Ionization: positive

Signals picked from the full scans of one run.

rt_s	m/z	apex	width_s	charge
960	621.619	5.6e1	8	-
960	605.593	5.1e1	9	-
960	112.521	3.4e1	8	-
960	612.644	3.3e1	5	-
960	628.599	3.0e1	4	-
960	700.682	2.9e1	5	-
960	384.355	2.8e1	5	-
960	401.299	2.5e1	7	-
960	720.602	1.4e1	5	-
961	562.541	5.8e1	12	-
961	660.657	5.3e1	21	-
961	645.614	3.9e1	5	-
961	654.587	2.7e1	4	-
961	726.686	2.2e1	3	-
961	136.023	1.8e1	6	-
961	102.131	1.6e1	6	-
961	565.561	5.2e1	20	-
961	676.683	5.0e1	10	-
961	633.630	4.1e1	5	-
961	532.500	2.9e1	3	-
962	662.680	6.1e1	3	-
962	624.652	6.0e1	23	1
962	664.687	5.1e1	9	-
962	635.645	4.8e1	13	-
962	406.350	4.8e1	4	-
962	680.702	4.2e1	4	-
962	637.650	4.0e1	10	-
962	629.586	3.1e1	8	-
962	643.599	2.8e1	11	-
962	445.318	2.3e1	4	-
962	142.990	2.0e1	4	-
962	509.492	1.9e1	3	-
963	535.514	2.9e1	6	-
963	401.289	2.9e1	8	-
963	413.287	2.3e1	3	-
963	698.663	2.3e1	2	-
963	928.270	1.8e1	5	-
963	611.536	1.5e1	4	-
963	438.400	1.4e1	7	-
963	707.527	1.2e1	3	-
963	102.092	1.0e1	5	-
963	661.653	4.7e1	16	-
963	399.326	1.7e1	3	-
963	742.710	1.6e1	5	-
963	454.449	1.6e1	3	-
964	579.575	5.8e1	31	-
964	619.606	4.8e1	13	-
964	551.547	4.0e1	8	-
964	657.628	3.7e1	12	-
964	556.593	3.6e1	9	-
964	498.512	3.3e1	15	-
964	520.497	3.2e1	5	-
964	615.583	2.8e1	5	-
964	480.456	2.5e1	7	-
964	701.682	1.9e1	4	-
964	715.196	1.8e1	9	-
964	574.540	5.4e1	12	-
964	589.558	5.1e1	9	-
964	243.893	5.1e1	19	-
964	560.536	4.6e1	8	-
964	581.595	4.2e1	3	-
964	714.709	2.1e1	5	-
964	691.692	2.1e1	4	-
964	165.994	1.9e1	5	-
964	724.702	1.8e1	4	-
965	609.616	4.9e1	7	-
965	512.525	3.8e1	6	-
965	124.093	9.2e0	6	-
965	140.999	3.4e1	15	-
965	537.518	3.1e1	7	-
965	339.357	2.3e1	2	-
965	100.012	1.5e1	3	-
965	112.085	1.0e1	3	-
966	555.577	3.8e1	6	-
966	656.622	3.8e1	7	-
966	659.630	3.2e1	6	-
966	539.543	3.0e1	8	-
966	570.615	2.9e1	7	-
966	597.631	2.8e1	5	-
966	588.560	5.3e1	5	-
966	644.627	4.4e1	3	-
966	546.506	3.9e1	5	-
966	542.568	2.6e1	8	-
967	651.672	4.5e1	10	-
967	522.513	4.4e1	8	-
967	686.660	3.9e1	3	-
967	141.987	3.8e1	14	-
967	535.507	3.2e1	4	-
967	508.499	4.1e1	8	-
967	718.727	2.7e1	5	-
967	380.354	2.1e1	9	-
967	101.013	1.6e1	6	-
968	605.582	5.3e1	8	-
968	619.590	5.1e1	4	-
968	553.557	4.6e1	17	-
968	666.692	4.2e1	11	-
968	628.580	3.7e1	7	-
968	525.524	3.0e1	3	-
968	507.470	2.1e1	10	-
968	394.337	1.0e1	5	-
968	615.572	3.2e1	5	-
968	677.684	2.6e1	6	-
968	511.511	2.4e1	3	-
968	742.721	1.6e1	5	-
968	335.286	1.3e1	6	-
969	567.567	4.1e1	5	-
969	182.969	3.1e1	7	-
969	100.014	2.4e1	8	-
969	709.671	1.7e1	4	-
969	497.491	1.7e1	7	-
969	341.275	1.7e1	4	-
969	685.662	1.6e1	6	-
969	486.521	1.4e1	4	-
969	700.549	1.0e1	5	-
969	597.504	1.3e1	6	-
969	228.201	1.2e1	5	-
970	674.655	3.9e1	9	-
970	616.599	5.8e1	6	-
970	602.571	5.8e1	17	-
970	534.513	4.6e1	9	-
970	674.670	4.6e1	11	-
970	649.644	3.7e1	5	-
970	569.595	3.1e1	13	-
970	533.481	2.5e1	7	-
970	105.959	1.4e1	9	-
971	630.604	6.2e1	21	-
971	581.594	5.3e1	7	-
971	644.619	5.0e1	5	-
971	313.241	3.0e1	7	-
971	384.363	2.3e1	6	-
971	547.515	2.3e1	2	-
971	543.461	2.0e1	5	-
971	473.360	1.6e1	4	-
971	170.101	1.6e1	6	-
971	560.523	5.1e1	16	-
971	595.595	4.8e1	3	-
971	470.488	2.4e1	4	-
971	715.204	2.1e1	8	-
971	284.307	1.8e1	3	-
972	638.659	5.6e1	20	-
972	600.557	5.3e1	11	-
972	525.530	2.9e1	7	-
972	506.476	2.2e1	4	-
972	101.509	8.1e0	4	-
972	522.518	4.4e1	8	-
972	546.502	4.3e1	6	-
972	631.595	3.9e1	3	-
972	659.647	3.2e1	5	-
972	627.554	2.0e1	3	-
972	731.623	1.5e1	5	-
973	584.618	2.8e1	5	-
973	509.488	2.2e1	4	-
973	489.343	2.0e1	4	-
973	696.634	2.0e1	4	-
973	284.916	1.7e1	8	-
973	142.997	1.6e1	5	-
973	393.304	1.3e1	3	-
973	565.560	4.6e1	19	-
973	496.488	3.4e1	7	-
973	657.611	3.3e1	6	-
973	583.611	3.2e1	10	-
973	549.521	3.0e1	4	-
973	355.289	1.6e1	2	-
973	729.715	1.1e1	4	-
974	577.559	5.0e1	24	-
974	588.559	4.9e1	9	-
974	612.577	3.6e1	5	-
974	708.520	1.7e1	4	-
974	478.451	1.2e1	7	-
974	662.660	5.8e1	11	1
974	524.523	5.7e1	18	-
974	547.508	2.9e1	3	-
974	523.514	2.7e1	5	-
974	357.279	2.6e1	6	-
974	663.477	2.1e1	4	-
974	105.955	1.2e1	4	-
975	664.681	5.0e1	8	-
975	574.546	4.7e1	21	-
975	656.622	4.3e1	17	-
975	570.605	2.6e1	9	-
975	740.717	1.5e1	4	-
975	102.094	1.4e1	6	-
975	534.506	4.5e1	15	-
975	561.521	3.6e1	8	-
975	615.572	3.6e1	7	-
975	573.520	3.3e1	4	-
975	245.891	2.3e1	6	-
975	464.428	1.3e1	4	-
976	636.655	6.3e1	4	-
976	548.526	5.0e1	7	-
976	537.536	4.7e1	7	-
976	603.570	4.5e1	12	-
976	184.994	4.4e1	4	-
976	512.535	3.5e1	3	-
976	689.692	3.3e1	4	-
976	698.670	3.3e1	11	-
976	702.709	3.3e1	5	-
976	556.588	2.7e1	5	-
976	124.090	1.0e1	9	-
976	646.633	6.0e1	8	-
976	706.727	3.2e1	5	-
976	542.571	2.9e1	4	-
976	710.681	2.8e1	7	-
976	732.720	2.8e1	4	-
977	581.585	5.5e1	5	-
977	567.579	4.8e1	7	-
977	551.547	4.2e1	13	-
977	716.724	3.6e1	9	-
977	555.576	2.7e1	4	-
977	545.485	2.6e1	7	-
977	182.967	2.4e1	7	-
977	472.491	1.2e1	4	-
977	688.683	4.8e1	14	-
977	526.541	4.2e1	3	-
977	631.597	3.9e1	7	-
977	673.653	2.7e1	8	-
977	429.327	1.9e1	4	-
977	470.479	1.4e1	4	-
978	562.556	5.4e1	3	-
978	589.562	4.4e1	10	-
978	639.666	3.6e1	3	-
978	744.719	2.1e1	5	-
978	380.350	1.8e1	7	-
978	492.465	1.4e1	3	-
978	540.548	5.6e1	5	-
978	690.691	4.9e1	10	-
978	600.570	3.8e1	5	-
978	508.487	3.8e1	6	-
978	601.553	3.6e1	6	-
978	546.509	3.5e1	9	-
978	556.579	2.7e1	5	-
978	313.242	2.5e1	4	-
978	113.018	1.2e1	6	-
979	607.601	5.4e1	11	-
979	605.584	5.1e1	5	-
979	577.564	5.0e1	3	-
979	526.547	4.7e1	5	-
979	522.504	4.1e1	3	-
979	143.964	3.9e1	9	-
979	572.513	3.6e1	3	-
979	716.710	3.0e1	5	-
979	186.989	2.5e1	9	-
979	748.686	1.5e1	4	-
979	621.625	5.9e1	16	-
979	536.529	5.6e1	16	-
979	624.644	5.3e1	8	-
979	640.575	2.0e1	3	-
979	440.361	1.9e1	2	-
980	617.590	4.5e1	6	-
980	535.513	3.2e1	3	-
980	687.637	3.1e1	5	-
980	102.130	2.7e1	13	-
980	701.657	2.7e1	4	-
980	518.479	2.3e1	4	-
980	521.488	2.3e1	5	-
980	111.523	2.2e1	6	-
980	650.658	6.5e1	4	-
980	602.577	5.5e1	7	-
980	630.589	4.4e1	5	-
980	649.647	4.0e1	5	-
980	547.497	3.1e1	5	-
980	701.674	2.7e1	5	-
980	509.494	2.4e1	5	-
980	734.765	2.3e1	3	-
980	541.550	2.3e1	4	-
980	542.426	1.1e1	3	-
981	678.687	4.8e1	2	-
981	584.605	3.9e1	8	-
981	498.506	3.9e1	11	-
981	563.535	3.6e1	7	-
981	496.489	3.1e1	4	-
981	523.501	3.0e1	5	-
981	182.972	2.0e1	4	-
981	513.547	1.5e1	5	-
981	551.537	3.9e1	5	-
981	523.513	2.8e1	7	-
981	559.498	2.7e1	4	-
981	141.989	2.1e1	5	-
981	673.530	1.2e1	4	-
982	633.609	5.5e1	12	-
982	658.626	4.5e1	3	-
982	586.534	3.7e1	11	-
982	611.629	3.2e1	6	-
982	473.355	1.7e1	6	-
982	750.525	1.2e1	4	-
982	124.089	1.2e1	3	-
982	609.617	5.3e1	15	-
982	548.525	4.2e1	3	-
982	184.991	4.0e1	8	-
982	556.589	2.9e1	6	-
982	528.443	2.7e1	4	-
982	497.487	2.5e1	7	-
982	105.958	1.7e1	4	-
982	245.886	1.3e1	5	-
983	536.524	5.6e1	4	-
983	623.637	4.9e1	4	-
983	642.608	4.4e1	7	-
983	569.597	3.3e1	5	-
983	549.526	3.2e1	5	-
983	712.671	3.1e1	3	-
983	445.324	2.4e1	3	-
983	529.438	1.7e1	4	-
983	113.017	1.0e1	6	-
983	616.586	5.4e1	4	-
983	581.597	5.1e1	3	-
983	609.628	4.8e1	6	-
983	591.574	4.5e1	3	-
983	563.552	4.3e1	9	-
983	182.194	3.9e1	15	-
983	663.665	3.8e1	8	-
983	561.522	3.1e1	3	-
983	112.519	1.7e1	7	-
983	699.686	1.6e1	6	-
983	504.458	1.5e1	5	-
984	588.553	5.7e1	15	-
984	605.588	5.5e1	4	-
984	540.558	5.0e1	4	-
984	692.707	4.5e1	9	-
984	522.512	4.4e1	5	-
984	693.677	2.7e1	2	-
984	102.134	2.0e1	2	-
984	568.585	6.5e1	5	-
984	646.630	6.2e1	8	-
984	577.554	5.0e1	11	-
984	649.660	4.5e1	6	-
984	385.306	2.7e1	10	-
984	443.353	2.1e1	5	-
984	102.094	1.9e1	2	-
984	112.092	1.4e1	5	-
984	170.095	1.2e1	7	-
985	644.622	5.8e1	18	-
985	217.111	2.6e1	3	-
985	533.490	2.5e1	8	-
985	436.380	1.4e1	4	-
985	111.520	1.3e1	4	-
985	764.562	1.2e1	4	-
985	593.590	5.4e1	7	-
985	595.603	5.2e1	13	-
985	645.625	5.2e1	5	-
985	526.535	4.6e1	5	-
985	563.538	4.3e1	6	-
985	429.318	2.1e1	8	-
985	663.482	1.8e1	3	-
986	581.589	5.1e1	2	-
986	643.593	3.9e1	5	-
986	401.296	3.8e1	20	-
986	586.541	3.6e1	6	-
986	521.503	2.6e1	3	-
986	336.332	1.7e1	7	-
986	554.566	6.3e1	4	-
986	658.633	4.4e1	5	-
986	670.630	4.3e1	3	1
986	667.603	2.7e1	4	-
986	453.802	1.4e1	4	-
987	607.603	6.4e1	7	-
987	616.592	5.4e1	11	-
987	615.562	3.4e1	7	-
987	793.578	3.1e1	3	-
987	788.641	2.1e1	4	-
987	111.523	2.1e1	3	-
987	759.722	1.5e1	5	-
987	500.528	1.4e1	5	-
987	703.713	1.4e1	3	-
987	492.467	1.1e1	5	-
987	635.632	5.5e1	12	-
987	688.666	4.1e1	5	-
987	707.707	2.3e1	6	-
987	748.717	2.1e1	4	-
988	540.563	4.0e1	5	-
988	551.539	3.8e1	3	-
988	413.279	2.7e1	6	-
988	660.655	5.5e1	22	-
988	621.622	5.2e1	6	-
988	526.548	3.7e1	8	-
988	572.521	3.2e1	5	-
988	525.531	2.8e1	8	-
988	243.890	2.7e1	5	-
988	559.508	2.5e1	2	-
988	339.350	2.2e1	9	-
988	105.957	2.2e1	5	-
988	544.496	1.6e1	3	-
988	757.660	1.4e1	6	-
988	504.461	1.4e1	4	-
988	754.707	1.4e1	5	-
989	536.533	4.9e1	5	-
989	672.642	4.8e1	5	-
989	581.597	4.6e1	6	-
989	521.491	2.1e1	3	-
989	526.436	2.1e1	6	-
989	341.287	1.6e1	4	-
989	499.522	1.2e1	3	-
989	327.263	1.2e1	5	-
989	610.635	5.6e1	3	-
989	602.586	5.5e1	4	-
989	549.525	3.7e1	5	-
989	546.505	3.7e1	12	-
989	528.564	2.2e1	5	-
990	662.661	5.8e1	8	-
990	614.573	4.5e1	3	-
990	589.558	4.1e1	8	-
